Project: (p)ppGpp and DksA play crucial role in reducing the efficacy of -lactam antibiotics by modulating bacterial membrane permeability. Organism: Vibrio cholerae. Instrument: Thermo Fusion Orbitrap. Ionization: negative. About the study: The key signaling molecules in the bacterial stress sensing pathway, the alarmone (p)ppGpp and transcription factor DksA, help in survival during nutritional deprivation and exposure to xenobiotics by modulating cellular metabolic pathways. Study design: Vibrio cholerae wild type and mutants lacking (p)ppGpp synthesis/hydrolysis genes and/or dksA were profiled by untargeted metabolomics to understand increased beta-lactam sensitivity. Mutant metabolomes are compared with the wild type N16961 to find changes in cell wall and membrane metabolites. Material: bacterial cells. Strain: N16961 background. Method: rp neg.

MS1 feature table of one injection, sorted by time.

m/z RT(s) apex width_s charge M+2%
365.0041 701 8.6e3 77 - -
202.9937 701 8.0e3 34 - -
174.9987 701 7.5e3 97 - -
579.0275 701 6.9e3 44 - -
820.4568 701 6.7e3 16 - -
90.9944 701 6.6e3 12 - -
702.4718 701 6.1e3 9 - -
143.0348 701 6.0e3 20 - -
307.0028 701 5.1e3 27 - -
99.9256 703 3.1e4 79 - -
774.5377 703 2.8e4 55 1 -
671.4664 703 2.7e4 50 - -
802.4729 703 1.5e4 34 - -
222.9836 703 1.4e4 53 - -
170.9874 703 1.3e4 71 - -
191.0137 703 1.3e4 122 - -
200.9981 703 1.2e4 81 - -
303.0074 703 1.1e4 58 - -
133.9234 703 1.1e4 63 - -
386.9900 703 1.1e4 76 - -
336.9934 703 1.1e4 72 - -
236.9993 703 9.3e3 72 - -
415.0210 703 8.1e3 27 - -
204.9929 703 7.9e3 71 - -
274.9962 703 7.4e3 74 - -
205.0293 703 7.4e3 18 - -
204.9894 703 7.2e3 25 - -
92.9955 703 6.7e3 37 - -
547.0023 703 6.3e3 9 - -
286.9763 703 6.2e3 18 - -
183.0074 703 6.0e3 14 - -
693.4714 703 5.4e3 13 - -
113.9261 705 2.6e4 78 - -
128.9496 705 1.9e4 65 - -
159.0074 705 1.7e4 124 - -
223.0200 705 1.7e4 124 - -
117.9189 705 1.7e4 65 - -
98.9390 705 1.7e4 65 - -
192.9894 705 1.7e4 131 - -
245.0018 705 1.6e4 79 - -
